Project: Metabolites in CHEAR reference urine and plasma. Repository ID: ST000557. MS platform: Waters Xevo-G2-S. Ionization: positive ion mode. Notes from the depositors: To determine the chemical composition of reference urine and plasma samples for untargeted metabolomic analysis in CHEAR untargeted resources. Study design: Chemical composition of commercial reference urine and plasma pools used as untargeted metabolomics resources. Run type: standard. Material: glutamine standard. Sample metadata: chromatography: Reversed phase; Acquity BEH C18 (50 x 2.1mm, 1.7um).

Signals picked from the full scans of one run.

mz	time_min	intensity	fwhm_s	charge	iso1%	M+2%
290.012	0.12	1.8e3	4	-	-	-
279.090	0.18	2.4e3	6	1	23	-
273.038	0.20	1.6e3	20	-	-	-
274.053	0.25	2.9e3	9	-	-	-
226.951	0.28	1.6e4	3	-	-	-
296.034	0.32	1.6e3	10	-	-	-
122.097	0.34	6.5e3	3	-	-	-
156.139	0.34	3.0e3	4	-	-	-
194.118	0.34	1.6e3	3	-	-	-
170.118	0.35	2.2e3	6	-	-	-
137.108	0.35	2.0e3	4	-	-	-
1111.533	0.40	5.3e3	4	-	-	-
1112.556	0.40	3.6e3	5	-	-	-
558.290	0.40	3.2e3	4	1	13	-
578.279	0.40	2.2e3	12	-	-	-
1113.538	0.40	1.8e3	10	-	-	-
1112.520	0.40	1.5e3	8	-	-	-
172.114	0.44	2.8e3	13	-	-	-
578.254	0.48	6.0e3	17	-	-	-
558.278	0.48	3.9e3	3	-	-	-
271.036	0.48	3.4e3	8	-	-	-
118.084	0.48	1.6e3	6	-	-	-
201.043	0.49	3.8e3	23	-	-	-
271.029	0.53	1.8e3	8	-	-	-
290.021	0.65	2.2e3	5	-	-	-
175.977	0.68	3.0e3	21	1	11	-
203.972	0.68	2.6e3	18	-	-	-
272.032	0.72	9.5e3	64	1	14	-
578.259	0.72	7.5e3	9	1	22	6
1111.528	0.72	5.4e3	14	-	-	-
1111.579	0.72	3.5e3	9	-	-	-
255.011	0.72	1.8e3	18	-	-	-
1111.544	0.74	5.4e3	16	-	-	-
271.048	0.82	1.5e3	6	-	-	-
279.095	0.86	2.7e3	38	1	22	-
557.305	0.90	2.6e3	5	-	-	-
556.276	1.05	9.5e4	11	1	30	6
270.035	1.05	2.5e4	64	1	14	-
578.259	1.05	8.0e3	7	-	-	-
1111.590	1.05	2.4e3	20	-	-	-
578.220	1.07	1.6e3	20	-	-	-
158.962	1.09	3.7e3	29	-	-	-
125.987	1.09	2.3e3	29	-	-	-
1112.552	1.10	4.5e3	5	-	-	-
1111.483	1.10	1.7e3	13	1	50	-
137.988	1.12	3.5e3	44	-	-	-
273.040	1.19	3.1e3	5	-	-	-
251.046	1.21	1.8e3	8	-	-	-
523.096	1.28	3.9e3	14	-	-	-
501.115	1.32	4.1e4	10	1	26	-
500.105	1.32	2.6e3	6	-	-	-
137.986	1.32	1.9e3	4	-	-	-
578.258	1.33	6.2e3	15	1	29	-
557.229	1.33	1.9e3	8	-	-	-
251.061	1.35	2.3e4	8	-	-	-
1112.547	1.35	3.8e3	10	1	37	14
752.171	1.35	3.1e3	8	-	-	-
271.039	1.35	2.7e3	10	-	-	-
420.145	1.35	2.6e3	11	1	36	-
250.055	1.35	2.3e3	5	-	-	-
556.190	1.35	1.9e3	10	1	28	-
168.082	1.35	1.6e3	10	-	-	-
752.204	1.37	2.2e3	8	-	-	-
1003.233	1.37	1.8e3	4	1	99	-
558.258	1.37	1.8e3	9	-	-	-
301.525	1.37	1.7e3	8	-	-	-
753.191	1.38	4.4e3	6	-	-	-
290.025	1.38	4.4e3	58	-	-	-
753.675	1.38	1.9e3	5	-	-	-
237.014	1.40	2.6e3	4	-	-	-
754.696	1.42	2.0e4	4	1	44	-
503.129	1.42	1.4e4	23	-	-	-
880.236	1.42	4.5e3	8	-	-	-
629.179	1.42	3.1e3	20	-	-	-
881.215	1.42	1.8e3	21	1	35	-
628.666	1.44	6.9e3	10	-	-	-
757.182	1.44	2.4e3	7	-	-	-
1006.308	1.44	2.2e3	5	-	-	-
757.210	1.44	2.1e3	14	1	35	-
1172.976	1.44	1.9e3	10	-	-	-
1006.770	1.44	1.8e3	16	-	-	-
1006.265	1.46	8.8e3	6	-	-	-
755.728	1.46	2.3e3	6	-	-	-
1173.952	1.46	1.9e3	17	1	24	-
1130.782	1.46	1.6e3	10	-	-	-
754.192	1.47	6.4e4	25	1	49	20
1005.749	1.47	5.9e3	8	2	134	-
879.713	1.47	4.7e3	20	1	78	23
1007.252	1.47	4.3e3	10	1	33	11
1005.197	1.47	3.3e3	16	1	48	-
629.652	1.47	2.9e3	5	-	-	-
255.071	1.47	2.2e3	16	-	-	-
753.178	1.47	1.9e3	20	2	84	-
1006.736	1.47	1.7e3	17	-	-	-
1006.792	1.47	1.6e3	6	2	140	-
253.072	1.49	4.9e4	31	-	-	-
504.133	1.49	3.8e3	18	1	52	-
255.066	1.49	2.3e3	12	-	-	-
501.081	1.49	1.6e3	15	-	-	-
1089.926	1.49	1.6e3	19	-	-	-
1089.606	1.51	3.0e3	10	-	-	-
879.750	1.51	2.8e3	19	2	64	-
1005.791	1.51	2.8e3	7	2	160	-
1173.603	1.51	1.8e3	10	-	-	-
237.046	1.52	7.9e4	28	1	13	-
1005.250	1.52	1.3e4	17	-	-	-
754.685	1.52	1.3e4	9	-	-	-
1131.286	1.52	2.2e3	13	1	65	27
1131.769	1.52	1.7e3	18	1	39	-
1006.750	1.54	2.3e3	14	-	-	-
1089.592	1.54	1.7e3	12	-	-	-
1174.284	1.54	1.6e3	11	-	-	-
1005.296	1.56	4.3e3	9	-	-	-
880.217	1.56	4.3e3	19	-	-	-
1173.298	1.56	3.2e3	11	-	-	-
628.633	1.56	2.0e3	11	-	-	-
254.067	1.58	2.0e4	31	-	-	-
755.682	1.58	5.4e3	13	-	-	-
239.043	1.58	4.3e3	22	1	11	-
252.069	1.60	3.4e5	31	-	-	-
154.066	1.60	6.9e3	30	-	-	-
578.257	1.60	5.9e3	9	-	-	-
754.649	1.60	3.6e3	14	-	-	-
1173.634	1.60	2.1e3	5	-	-	-
765.176	1.60	1.6e3	5	-	-	-
557.280	1.61	2.9e4	36	-	-	-
879.727	1.61	3.9e3	19	-	-	-
1111.591	1.61	2.1e3	32	1	84	-
556.200	1.61	1.6e3	11	-	-	-
503.151	1.63	4.4e3	10	-	-	-
155.071	1.66	1.8e3	29	-	-	-
755.708	1.68	2.9e3	11	-	-	-
629.156	1.68	2.8e3	11	-	-	-
115.055	1.70	1.6e3	38	-	-	-
754.684	1.72	6.0e3	7	-	-	-
252.002	1.74	3.3e3	5	-	-	-
239.046	1.74	3.3e3	7	-	-	-
765.189	1.74	2.4e3	14	-	-	-
781.143	1.74	1.9e3	11	2	67	-
558.271	1.75	3.0e3	12	-	-	-
639.655	1.77	1.7e3	12	-	-	-
1111.550	1.79	6.0e3	19	-	-	-
647.644	1.79	1.7e3	19	-	-	-
301.530	1.79	1.6e3	6	-	-	-
578.258	1.80	5.9e3	15	-	-	-
776.174	1.80	2.8e3	15	1	43	23
1111.532	1.82	6.5e3	13	-	-	-
1112.586	1.82	2.3e3	19	-	-	-
598.068	1.82	1.8e3	9	1	39	-
274.051	1.84	1.1e4	51	1	13	-
259.022	1.84	1.9e3	12	-	-	-
776.154	1.84	1.6e3	17	-	-	-
272.042	1.86	2.2e3	14	-	-	-
278.526	1.86	1.8e3	10	-	-	-
236.074	1.88	5.1e4	15	-	-	-
279.091	1.88	1.7e3	8	-	-	-
558.296	1.89	3.3e3	14	-	-	-
171.100	1.89	1.6e3	8	-	-	-
171.105	1.91	1.9e3	14	-	-	-
235.066	1.91	1.6e3	10	-	-	-
238.077	1.91	1.6e3	10	-	-	-
238.072	1.93	3.0e3	14	1	14	-
501.109	1.94	2.1e3	9	-	-	-
237.078	1.96	6.5e3	12	-	-	-
1111.540	1.98	5.6e3	11	1	67	-
556.209	1.98	1.8e3	16	-	-	-
558.273	2.02	3.1e3	9	-	-	-
279.089	2.02	3.1e3	6	-	-	-
290.023	2.05	2.5e3	33	-	-	-
125.988	2.05	2.2e3	17	-	-	-
272.032	2.07	6.6e3	41	-	-	-
1111.493	2.07	1.7e3	6	-	-	-
579.265	2.07	1.6e3	20	-	-	-
270.035	2.08	1.5e4	150	-	-	-
1111.572	2.10	3.9e3	5	-	-	-
578.257	2.12	4.2e3	8	-	-	-
290.032	2.14	2.0e3	6	-	-	-
167.012	2.14	2.0e3	14	-	-	-
186.955	2.16	1.7e3	7	-	-	-
271.041	2.17	2.6e3	7	-	-	-
1112.570	2.17	2.2e3	12	-	-	-
170.118	2.38	6.3e3	15	1	7	-
186.959	2.40	1.6e3	6	-	-	-
578.256	2.45	5.2e3	23	-	-	-
1111.550	2.47	5.9e3	18	-	-	-
305.154	2.56	2.7e3	7	-	-	-
279.092	2.56	1.9e3	14	-	-	-
1111.583	2.58	3.2e3	25	-	-	-
272.021	2.58	2.1e3	10	-	-	-
1112.563	2.59	2.2e3	12	-	-	-
556.277	2.61	8.6e4	24	-	-	-
558.281	2.61	5.3e3	14	1	8	-
1112.541	2.61	4.0e3	12	1	36	13
167.008	2.64	1.8e3	9	-	-	-
274.051	2.68	6.5e3	42	-	-	-
290.022	2.72	2.3e3	16	-	-	-
186.956	2.72	2.2e3	8	-	-	-
172.113	2.75	2.8e3	24	-	-	-
272.031	2.78	4.6e3	9	-	-	-
296.031	2.78	2.3e3	8	-	-	-
279.094	2.84	2.2e3	50	-	-	-
182.985	2.84	1.6e3	6	-	-	-
579.259	2.86	1.8e3	36	-	-	-
152.109	2.91	2.7e3	6	-	-	-
578.261	2.92	4.4e3	13	-	-	-
290.026	2.92	2.4e3	10	-	-	-
274.052	2.98	6.0e3	20	-	-	-
1111.566	2.98	3.6e3	13	-	-	-
254.067	3.01	2.0e3	11	-	-	-
350.983	3.01	1.8e3	14	-	-	-
253.073	3.10	5.6e3	46	-	-	-
557.303	3.12	5.1e3	12	-	-	-
1112.565	3.15	3.0e3	7	-	-	-
272.032	3.17	4.9e3	55	-	-	-
272.043	3.19	2.0e3	16	-	-	-
557.279	3.20	2.3e4	26	1	13	3
158.962	3.20	5.3e3	78	-	-	-
271.036	3.20	2.2e3	11	-	-	-
1113.551	3.20	1.7e3	4	-	-	-
273.037	3.20	1.7e3	6	-	-	-
1112.589	3.20	1.6e3	9	-	-	-
290.024	3.22	2.1e3	28	-	-	-
102.034	3.26	1.6e3	18	-	-	-
290.117	3.31	5.2e3	5	-	-	-
236.039	3.31	1.6e3	6	-	-	-
578.267	3.33	2.9e3	28	-	-	-
182.986	3.38	1.8e3	42	-	-	-
1112.566	3.42	2.7e3	9	-	-	-
271.039	3.42	2.3e3	26	-	-	-
1111.544	3.43	7.2e3	15	-	-	-
578.250	3.43	3.3e3	8	-	-	-
350.985	3.43	2.3e3	29	-	-	-
158.950	3.45	1.6e3	9	-	-	-
186.957	3.47	2.6e3	17	-	-	-
172.113	3.48	2.6e3	16	-	-	-
274.032	3.48	1.5e3	5	-	-	-
254.064	3.50	2.2e3	29	-	-	-
558.298	3.52	1.6e3	18	-	-	-
279.099	3.59	1.9e3	14	-	-	-
501.117	3.66	1.8e3	8	-	-	-
558.283	3.70	4.5e3	11	-	-	-
1111.578	3.70	4.1e3	8	1	40	16
1111.485	3.70	1.9e3	13	-	-	-
1112.532	3.71	2.7e3	16	1	53	19
274.051	3.73	7.4e3	84	-	-	-
1112.548	3.73	5.5e3	13	1	26	9
1111.515	3.73	2.7e3	6	-	-	-
556.208	3.77	1.6e3	6	-	-	-
350.980	3.80	2.5e3	11	-	-	-
296.033	3.85	3.2e3	44	-	-	-
578.251	3.85	2.9e3	16	-	-	-
254.067	3.87	2.6e3	7	-	-	-
557.238	3.87	2.5e3	14	-	-	-
578.277	3.87	1.6e3	8	-	-	-
139.989	3.91	1.6e3	47	-	-	-
501.116	3.94	1.6e3	9	-	-	-
569.313	3.96	2.7e3	3	-	-	-
380.127	3.99	1.1e5	4	1	20	-
402.106	3.99	1.9e4	3	1	27	-
154.062	3.99	2.2e3	6	-	-	-
290.024	3.99	2.2e3	22	-	-	-
1111.542	4.05	4.4e3	13	-	-	-
272.029	4.05	3.2e3	6	-	-	-
251.085	4.08	3.1e5	4	-	-	-
236.061	4.08	3.6e4	4	-	-	-
250.076	4.10	1.0e4	5	-	-	-
238.053	4.10	2.4e3	9	-	-	-
290.021	4.10	2.3e3	18	-	-	-
171.095	4.10	2.3e3	7	-	-	-
172.103	4.10	2.0e3	16	-	-	-
154.066	4.10	1.7e3	6	-	-	-
252.029	4.10	1.6e3	11	-	-	-
167.014	4.12	3.1e3	10	-	-	-
613.343	4.13	2.6e3	3	-	-	-
253.073	4.15	6.6e3	33	-	-	-
1112.557	4.15	2.4e3	12	-	-	-
254.064	4.20	2.5e3	22	-	-	-
182.986	4.22	1.9e3	53	-	-	-
279.091	4.31	2.2e3	15	-	-	-
1111.526	4.33	2.7e3	14	-	-	-
290.025	4.33	2.3e3	40	-	-	-
501.112	4.34	2.2e3	43	-	-	-
186.960	4.36	2.1e3	15	-	-	-
1113.543	4.36	2.1e3	7	-	-	-
1111.487	4.36	1.8e3	15	-	-	-
1111.565	4.38	6.2e3	11	-	-	-
350.987	4.40	2.2e3	12	-	-	-
269.027	4.43	2.9e4	5	-	-	-
286.028	4.43	1.7e4	4	1	15	33
272.032	4.43	4.7e3	46	-	-	-
168.081	4.43	2.2e3	6	-	-	-
1111.533	4.57	5.7e3	39	1	51	-
194.118	4.57	2.0e3	13	-	-	-
1112.575	4.59	2.3e3	8	1	43	-
271.037	4.61	1.8e3	10	-	-	-
578.259	4.64	5.5e3	36	-	-	-
1111.575	4.64	3.5e3	17	-	-	-
237.034	4.64	2.3e3	12	-	-	-
253.082	4.64	2.0e3	12	-	-	-
350.983	4.68	1.6e3	5	-	-	-
279.088	4.69	2.2e3	16	-	-	-
143.996	4.71	1.7e3	32	-	-	-
557.279	4.73	2.5e4	54	1	17	-
1111.495	4.82	2.5e3	6	-	-	-
1112.577	4.82	1.8e3	20	-	-	-
1112.532	4.84	3.9e3	7	-	-	-
557.238	4.84	3.0e3	13	-	-	-
558.302	4.84	1.8e3	13	-	-	-
1111.550	4.85	5.0e3	19	-	-	-
158.189	4.94	3.0e3	5	-	-	-
274.047	4.98	4.0e3	6	-	-	-
178.125	4.98	1.6e3	14	-	-	-
557.301	4.99	4.4e3	9	-	-	-
236.938	5.03	1.6e3	13	-	-	-
194.118	5.10	2.6e3	50	-	-	-
178.122	5.13	1.6e3	19	-	-	-
1111.546	5.15	5.3e3	16	1	55	-
578.266	5.15	2.6e3	7	-	-	-
1111.587	5.15	2.1e3	25	1	93	-
558.300	5.15	2.0e3	4	-	-	-
141.955	5.15	1.7e3	7	-	-	-
184.987	5.18	2.0e3	24	-	-	-
236.940	5.18	1.8e3	27	-	-	-
557.243	5.20	1.6e3	8	-	-	-
265.100	5.26	3.2e4	4	-	-	-
157.089	5.26	2.0e3	28	-	-	-
291.030	5.29	2.0e3	4	-	-	-
271.036	5.31	1.8e3	28	-	-	-
172.112	5.34	4.1e3	90	-	-	-
111.020	5.36	3.0e3	24	-	-	-
201.109	5.41	2.4e3	3	-	-	-
141.963	5.43	1.5e3	9	-	-	-
286.034	5.45	1.7e3	8	-	-	-
286.029	5.46	2.0e3	10	-	-	-
290.024	5.48	1.7e3	18	-	-	-
363.137	5.50	5.1e3	4	-	-	-
357.125	5.52	1.8e4	3	-	-	-
237.045	5.52	3.6e3	40	-	-	-
253.075	5.55	3.2e3	10	1	21	-
186.957	5.57	4.7e3	62	-	-	-
122.543	5.57	1.8e3	7	-	-	-
143.997	5.60	2.6e3	80	-	-	-
167.001	5.60	1.9e3	8	-	-	-
557.281	5.66	2.1e4	28	1	12	3
1111.540	5.66	6.9e3	8	-	-	-
158.154	5.66	2.8e3	4	-	-	-
1111.604	5.66	2.1e3	6	-	-	-
228.196	5.68	4.0e3	5	-	-	-
1111.504	5.68	1.8e3	15	-	-	-
406.180	5.69	8.2e4	3	1	21	-
251.061	5.69	2.1e4	5	-	-	-
168.081	5.69	2.9e3	7	-	-	-
253.082	5.69	1.7e3	6	-	-	-
271.041	5.71	1.7e3	11	-	-	-
279.094	5.73	8.6e3	9	-	-	-
174.957	5.73	1.7e3	17	-	-	-
443.179	5.74	1.5e5	3	1	25	-
236.936	5.78	1.9e3	12	-	-	-
1111.589	5.80	2.4e3	36	-	-	-
141.959	5.80	2.3e3	69	-	-	-
371.139	5.82	4.7e3	4	-	-	-
420.195	5.83	3.1e4	4	-	-	-
172.112	5.83	5.0e3	17	-	-	-
296.031	5.83	2.5e3	23	1	11	52
194.119	5.83	1.9e3	7	-	-	-
158.962	5.85	9.1e3	212	-	-	-
558.276	5.85	2.8e3	5	-	-	-
556.209	5.85	1.9e3	10	-	-	-
118.087	5.87	2.3e3	69	-	-	-
350.987	5.87	1.9e3	7	-	-	-
182.986	5.90	3.6e3	120	-	-	-
137.988	5.92	1.1e4	166	-	-	-
253.072	5.92	4.1e3	12	-	-	-
557.209	5.96	4.8e3	6	-	-	-
558.286	5.96	2.7e3	6	-	-	-
578.256	5.96	2.4e3	13	1	34	-
178.122	5.96	1.6e3	21	-	-	-
279.116	5.97	2.1e6	4	1	15	5
157.089	5.97	4.8e4	4	1	11	-
264.093	5.97	3.5e4	3	1	12	-
156.081	5.97	2.7e4	4	-	-	-
128.062	5.97	1.7e4	5	1	17	-
115.055	5.97	1.1e4	5	-	-	-
168.081	5.97	8.7e3	6	-	-	-
154.065	5.97	6.9e3	5	-	-	-
170.098	5.97	6.6e3	4	-	-	-
557.244	5.97	6.3e3	5	-	-	-
155.070	5.97	3.1e3	7	-	-	-
558.240	5.97	2.6e3	8	-	-	-
145.065	5.97	2.3e3	4	-	-	-
126.047	5.97	2.1e3	4	-	-	-
317.072	5.97	1.7e3	4	-	-	-
278.110	5.99	1.3e4	5	-	-	-
270.046	5.99	4.1e3	6	-	-	-
280.062	5.99	3.0e3	6	-	-	-
330.127	6.01	5.3e4	3	-	-	-
250.053	6.01	1.6e4	4	-	-	-
155.076	6.01	2.0e3	7	-	-	-
350.161	6.02	3.0e4	4	-	-	-
376.258	6.08	1.2e5	4	1	24	-
